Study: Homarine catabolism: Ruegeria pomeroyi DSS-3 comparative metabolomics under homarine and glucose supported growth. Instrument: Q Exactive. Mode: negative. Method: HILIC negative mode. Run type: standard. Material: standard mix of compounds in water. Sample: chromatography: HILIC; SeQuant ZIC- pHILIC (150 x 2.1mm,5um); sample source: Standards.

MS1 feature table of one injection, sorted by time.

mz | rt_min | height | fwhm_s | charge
101.023 | 0.08 | 3.9e5 | 5 | -
115.003 | 0.08 | 3.4e5 | 17 | -
138.019 | 0.08 | 2.9e5 | 5 | -
99.008 | 0.08 | 2.1e5 | 8 | -
89.023 | 0.08 | 2.0e5 | 11 | -
148.015 | 0.08 | 1.9e5 | 3 | -
227.057 | 0.08 | 1.7e5 | 8 | -
111.008 | 0.08 | 1.6e5 | 3 | -
123.008 | 0.08 | 1.6e5 | 3 | -
199.170 | 0.13 | 2.0e5 | 63 | -
226.054 | 0.14 | 4.2e5 | 13 | -
227.201 | 0.14 | 3.7e5 | 7 | -
158.007 | 0.14 | 2.8e5 | 37 | -
115.075 | 0.14 | 1.9e5 | 6 | -
115.039 | 0.14 | 1.9e5 | 13 | -
101.060 | 0.14 | 1.8e5 | 54 | -
92.049 | 0.14 | 1.4e5 | 35 | -
121.028 | 0.14 | 1.2e5 | 7 | -
129.055 | 0.14 | 1.1e5 | 8 | -
157.086 | 0.14 | 1.0e5 | 8 | -
124.087 | 0.14 | 9.8e4 | 6 | -
123.885 | 0.14 | 4.8e4 | 35 | -
61.001 | 0.16 | 2.7e5 | 40 | -
87.044 | 0.16 | 2.6e5 | 52 | -
214.080 | 0.16 | 1.6e5 | 46 | -
134.071 | 0.16 | 1.0e5 | 7 | -
143.070 | 0.16 | 9.4e4 | 14 | -
128.009 | 0.16 | 8.5e4 | 13 | -
138.030 | 0.16 | 7.3e4 | 10 | -
102.055 | 0.19 | 1.8e5 | 37 | -
213.074 | 0.19 | 1.5e5 | 15 | -
140.046 | 0.19 | 9.1e4 | 7 | -
124.039 | 0.19 | 5.3e4 | 9 | -
118.932 | 0.19 | 4.7e4 | 29 | -
61.016 | 0.21 | 9.9e4 | 6 | -
152.046 | 0.21 | 9.7e4 | 23 | -
90.009 | 0.21 | 9.1e4 | 9 | -
146.965 | 0.21 | 8.3e4 | 24 | -
63.999 | 0.21 | 7.7e4 | 117 | -
141.030 | 0.21 | 7.3e4 | 10 | -
150.030 | 0.21 | 7.0e4 | 13 | -
98.035 | 0.21 | 6.5e4 | 10 | -
84.950 | 0.21 | 5.8e4 | 5 | -
120.019 | 0.21 | 5.5e4 | 9 | -
146.035 | 0.23 | 5.0e4 | 29 | -
122.024 | 0.23 | 3.8e4 | 6 | -
76.987 | 0.26 | 1.2e5 | 8 | -
146.024 | 0.26 | 5.8e4 | 16 | -
227.031 | 0.26 | 5.1e4 | 5 | -
84.989 | 0.26 | 4.6e4 | 5 | -
118.917 | 0.28 | 5.7e4 | 19 | -
250.145 | 0.29 | 4.1e4 | 25 | -
153.030 | 0.37 | 3.7e4 | 5 | -
97.040 | 0.39 | 1.5e5 | 26 | -
61.036 | 0.39 | 1.2e5 | 9 | -
188.092 | 0.39 | 5.9e4 | 47 | -
135.970 | 0.39 | 4.0e4 | 13 | -
61.010 | 0.39 | 3.7e4 | 11 | -
227.019 | 0.40 | 5.4e4 | 5 | -
107.037 | 0.40 | 4.8e4 | 10 | -
169.061 | 0.40 | 4.4e4 | 8 | -
139.975 | 0.40 | 3.9e4 | 12 | -
178.061 | 0.40 | 3.8e4 | 10 | -
61.016 | 0.42 | 7.0e4 | 14 | -
118.926 | 0.44 | 1.2e5 | 36 | -
172.062 | 0.44 | 8.7e4 | 22 | -
198.078 | 0.44 | 7.6e4 | 9 | -
161.082 | 0.44 | 7.6e4 | 8 | -
161.046 | 0.44 | 6.4e4 | 24 | -
191.093 | 0.44 | 5.4e4 | 7 | -
178.902 | 0.44 | 4.8e4 | 40 | -
184.062 | 0.44 | 4.3e4 | 10 | -
61.026 | 0.44 | 4.0e4 | 13 | -
68.995 | 0.45 | 5.2e4 | 5 | -
127.014 | 0.45 | 4.0e4 | 10 | -
74.993 | 0.47 | 3.7e4 | 12 | -
107.043 | 0.49 | 2.6e5 | 14 | -
173.082 | 0.49 | 1.1e5 | 18 | -
123.067 | 0.49 | 5.3e4 | 18 | -
84.027 | 0.49 | 4.5e4 | 15 | -
141.066 | 0.49 | 3.6e4 | 6 | -
474.285 | 0.50 | 4.5e4 | 7 | -
135.030 | 0.52 | 5.1e4 | 32 | -
202.073 | 0.52 | 4.8e4 | 28 | -
100.945 | 0.54 | 1.6e5 | 41 | -
122.035 | 0.60 | 1.2e5 | 5 | -
283.637 | 0.60 | 4.4e4 | 103 | -
92.024 | 0.62 | 3.1e5 | 11 | -
61.017 | 0.62 | 1.2e5 | 12 | -
80.916 | 0.62 | 4.0e4 | 16 | -
216.088 | 0.62 | 3.7e4 | 15 | -
294.180 | 0.62 | 3.6e4 | 15 | -
126.030 | 0.63 | 5.8e4 | 13 | -
118.004 | 0.63 | 5.2e4 | 8 | -
94.003 | 0.63 | 3.7e4 | 17 | -
76.987 | 0.68 | 1.6e5 | 8 | -
84.019 | 0.68 | 6.2e4 | 12 | -
120.019 | 0.68 | 5.9e4 | 7 | -
95.975 | 0.68 | 5.6e4 | 5 | -
272.883 | 0.68 | 4.8e4 | 72 | -
160.051 | 0.68 | 4.7e4 | 8 | -
126.018 | 0.68 | 4.1e4 | 7 | -
108.039 | 0.68 | 3.8e4 | 11 | -
132.019 | 0.68 | 3.5e4 | 10 | -
125.071 | 0.70 | 4.4e4 | 11 | -
61.008 | 0.70 | 3.8e4 | 11 | -
118.004 | 0.76 | 3.7e4 | 5 | -
68.995 | 0.80 | 4.4e4 | 11 | -
195.905 | 0.81 | 8.6e4 | 62 | -
61.017 | 0.83 | 1.2e5 | 13 | -
226.986 | 0.83 | 4.4e4 | 8 | -
206.046 | 0.84 | 4.8e4 | 49 | -
162.959 | 0.86 | 4.3e4 | 5 | -
213.186 | 0.88 | 3.5e4 | 8 | -
216.089 | 0.89 | 4.8e4 | 6 | -
116.034 | 0.91 | 3.9e4 | 36 | -
154.061 | 0.91 | 3.9e4 | 6 | -
120.019 | 0.91 | 3.5e4 | 11 | -
100.945 | 0.94 | 1.6e5 | 24 | -
474.286 | 0.94 | 4.7e4 | 26 | -
174.078 | 0.94 | 4.7e4 | 11 | -
210.078 | 0.94 | 4.2e4 | 8 | -
126.030 | 0.94 | 3.7e4 | 23 | -
164.046 | 0.96 | 5.4e4 | 34 | -
76.987 | 0.97 | 8.0e4 | 11 | -
162.959 | 0.97 | 4.2e4 | 27 | -
226.978 | 0.97 | 4.2e4 | 6 | -
61.017 | 0.99 | 8.8e4 | 7 | -
84.027 | 0.99 | 5.2e4 | 19 | -
82.960 | 0.99 | 3.5e4 | 8 | -
94.029 | 1.02 | 4.9e4 | 31 | -
139.050 | 1.02 | 4.6e4 | 17 | -
164.082 | 1.02 | 4.4e4 | 11 | -
214.081 | 1.04 | 1.3e5 | 7 | -
190.073 | 1.04 | 5.7e4 | 50 | -
138.030 | 1.04 | 5.4e4 | 20 | -
161.082 | 1.04 | 5.2e4 | 27 | -
107.037 | 1.04 | 5.2e4 | 62 | -
154.946 | 1.04 | 4.5e4 | 19 | -
160.051 | 1.04 | 3.7e4 | 8 | -
151.062 | 1.04 | 3.7e4 | 15 | -
61.017 | 1.05 | 1.2e5 | 3 | -
67.029 | 1.05 | 6.6e4 | 16 | -
84.019 | 1.05 | 4.6e4 | 15 | -
98.035 | 1.05 | 4.4e4 | 46 | -
96.044 | 1.07 | 3.5e4 | 8 | -
72.008 | 1.12 | 1.1e5 | 6 | -
152.046 | 1.12 | 7.3e4 | 17 | -
337.331 | 1.12 | 3.9e4 | 22 | -
130.040 | 1.15 | 3.4e5 | 4 | -
171.067 | 1.15 | 3.0e5 | 4 | -
121.051 | 1.15 | 2.9e5 | 11 | -
131.035 | 1.15 | 2.2e5 | 18 | -
118.040 | 1.15 | 2.1e5 | 12 | -
159.067 | 1.15 | 2.1e5 | 10 | -
157.051 | 1.15 | 1.9e5 | 18 | -
186.078 | 1.15 | 1.8e5 | 11 | -
90.009 | 1.15 | 8.8e4 | 18 | -
202.073 | 1.15 | 8.3e4 | 9 | -
172.062 | 1.15 | 7.9e4 | 25 | -
162.078 | 1.15 | 7.6e4 | 12 | -
216.088 | 1.15 | 7.4e4 | 7 | -
185.082 | 1.15 | 7.1e4 | 13 | -
187.062 | 1.15 | 6.9e4 | 19 | -
135.055 | 1.15 | 6.8e4 | 24 | -
225.089 | 1.15 | 5.8e4 | 22 | -
146.035 | 1.15 | 5.2e4 | 28 | -
203.093 | 1.15 | 4.8e4 | 12 | -
61.017 | 1.17 | 7.1e4 | 9 | -
157.086 | 1.17 | 3.8e4 | 17 | -
132.019 | 1.17 | 3.6e4 | 15 | -
185.154 | 1.18 | 4.4e4 | 12 | -
297.153 | 1.18 | 3.7e4 | 23 | -
122.966 | 1.20 | 5.4e4 | 67 | -
157.011 | 1.20 | 3.8e4 | 8 | -
172.957 | 1.21 | 1.4e5 | 41 | -
188.939 | 1.21 | 4.2e4 | 37 | -
545.101 | 1.24 | 3.1e5 | 15 | -
339.200 | 1.24 | 4.2e4 | 20 | -
82.040 | 1.26 | 4.0e5 | 4 | -
145.051 | 1.26 | 2.8e5 | 6 | -
65.997 | 1.26 | 2.4e5 | 5 | -
107.043 | 1.26 | 1.9e5 | 6 | -
123.055 | 1.26 | 1.9e5 | 12 | -
108.056 | 1.26 | 1.1e5 | 5 | -
107.024 | 1.26 | 1.0e5 | 6 | -
117.091 | 1.26 | 6.4e4 | 26 | -
84.019 | 1.26 | 6.1e4 | 12 | -
164.034 | 1.26 | 3.6e4 | 5 | -
92.024 | 1.28 | 2.9e5 | 5 | -
547.097 | 1.28 | 5.9e4 | 13 | -
313.078 | 1.28 | 3.6e4 | 8 | -
290.140 | 1.32 | 1.1e5 | 9 | -
546.104 | 1.32 | 7.5e4 | 12 | -
61.036 | 1.32 | 7.3e4 | 24 | -
126.904 | 1.32 | 3.8e4 | 25 | -
61.017 | 1.34 | 1.3e5 | 5 | -
80.011 | 1.34 | 6.3e4 | 63 | -
82.960 | 1.34 | 3.5e4 | 12 | -
239.067 | 1.35 | 2.5e5 | 10 | 1
